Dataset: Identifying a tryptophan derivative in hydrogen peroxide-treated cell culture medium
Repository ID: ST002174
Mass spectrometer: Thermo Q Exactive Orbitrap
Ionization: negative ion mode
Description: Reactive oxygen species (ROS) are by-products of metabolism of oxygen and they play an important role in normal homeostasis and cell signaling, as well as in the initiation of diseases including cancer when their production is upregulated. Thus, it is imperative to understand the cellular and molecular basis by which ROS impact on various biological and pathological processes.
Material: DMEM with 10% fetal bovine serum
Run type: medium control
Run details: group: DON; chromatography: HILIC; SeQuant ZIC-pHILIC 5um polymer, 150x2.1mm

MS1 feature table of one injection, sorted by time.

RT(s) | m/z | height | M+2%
597 | 176.8249 | 7.2e4 | -
597 | 94.9624 | 7.1e4 | -
597 | 127.8962 | 4.5e4 | -
597 | 297.9055 | 3.8e4 | -
597 | 210.9445 | 2.2e4 | -
598 | 170.0517 | 1.5e5 | -
598 | 173.8301 | 7.3e4 | -
598 | 232.9829 | 6.8e4 | -
598 | 299.9025 | 4.8e4 | -
598 | 165.0348 | 3.2e4 | -
598 | 398.0296 | 3.2e4 | -
598 | 219.9957 | 3.1e4 | -
600 | 189.0774 | 4.5e4 | -
600 | 164.0756 | 4.2e4 | -
600 | 165.0371 | 2.5e4 | -
601 | 221.9969 | 1.9e5 | -
601 | 223.9940 | 5.9e4 | -
601 | 91.0390 | 4.9e4 | -
603 | 71.0127 | 1.1e5 | -
603 | 171.8300 | 4.6e4 | -
603 | 178.8223 | 3.0e4 | -
603 | 85.9985 | 2.6e4 | -
603 | 172.8710 | 2.4e4 | -
603 | 203.0554 | 2.2e4 | -
604 | 176.8253 | 2.2e5 | -
604 | 169.8328 | 2.1e5 | -
604 | 167.8359 | 2.0e5 | -
604 | 268.9600 | 1.0e5 | -
604 | 195.8102 | 8.8e4 | -
604 | 157.0512 | 8.8e4 | -
604 | 159.0667 | 8.5e4 | -
604 | 175.0617 | 8.5e4 | -
604 | 171.8319 | 7.8e4 | -
604 | 199.8044 | 5.6e4 | -
604 | 175.8275 | 4.7e4 | -
604 | 270.9570 | 3.8e4 | -
604 | 135.0302 | 2.6e4 | -
604 | 202.0118 | 2.4e4 | -
604 | 164.8352 | 2.2e4 | -
605 | 174.8264 | 1.8e5 | -
605 | 74.9608 | 1.2e5 | -
605 | 197.8073 | 1.1e5 | -
605 | 200.0147 | 7.6e4 | -
605 | 118.9172 | 4.5e4 | -
605 | 118.9507 | 3.3e4 | -
606 | 132.9532 | 2.2e5 | -
606 | 134.8936 | 2.0e5 | -
606 | 136.8621 | 1.2e5 | -
606 | 268.9014 | 8.4e4 | -
606 | 146.0579 | 7.4e4 | -
606 | 141.0296 | 6.8e4 | -
606 | 189.0640 | 6.4e4 | -
606 | 191.0552 | 3.8e4 | -
606 | 270.8984 | 3.6e4 | -
606 | 217.0712 | 3.2e4 | -
606 | 131.9558 | 2.6e4 | -
606 | 135.8937 | 2.6e4 | -
608 | 287.9116 | 1.7e5 | 40
608 | 212.9280 | 1.4e5 | -
608 | 364.8894 | 1.0e5 | 47
608 | 136.8906 | 6.1e4 | -
608 | 290.9058 | 4.9e4 | -
608 | 140.0456 | 3.2e4 | -
608 | 205.0711 | 3.1e4 | -
608 | 257.9612 | 2.8e4 | -
608 | 179.0341 | 2.5e4 | -
608 | 362.0271 | 2.3e4 | -
609 | 155.9102 | 1.0e5 | -
609 | 157.9073 | 7.5e4 | -
609 | 159.0668 | 5.4e4 | -
609 | 363.0231 | 5.1e4 | -
609 | 234.9212 | 5.1e4 | -
609 | 161.0558 | 4.4e4 | -
609 | 119.9459 | 3.4e4 | -
609 | 270.7981 | 3.3e4 | -
609 | 313.0405 | 2.7e4 | -
609 | 212.8388 | 2.3e4 | -
611 | 284.0492 | 8.5e4 | -
611 | 152.8827 | 8.3e4 | -
611 | 150.8857 | 8.3e4 | -
611 | 233.9239 | 7.8e4 | -
611 | 338.0628 | 6.4e4 | -
611 | 245.1141 | 5.3e4 | -
611 | 268.8010 | 4.9e4 | -
611 | 414.8760 | 3.6e4 | -
611 | 210.8418 | 3.5e4 | -
611 | 202.8277 | 3.5e4 | -
611 | 76.9578 | 3.4e4 | -
611 | 266.8039 | 3.2e4 | -
611 | 260.9178 | 3.1e4 | -
611 | 262.7840 | 3.0e4 | -
611 | 277.9313 | 2.8e4 | -
611 | 316.9022 | 2.7e4 | -
611 | 434.8930 | 2.7e4 | -
611 | 396.8653 | 2.5e4 | -
612 | 329.9227 | 2.4e5 | -
612 | 316.0805 | 2.3e5 | 38
612 | 254.1002 | 2.3e5 | -
612 | 336.8986 | 2.1e5 | 17
612 | 96.9211 | 1.9e5 | -
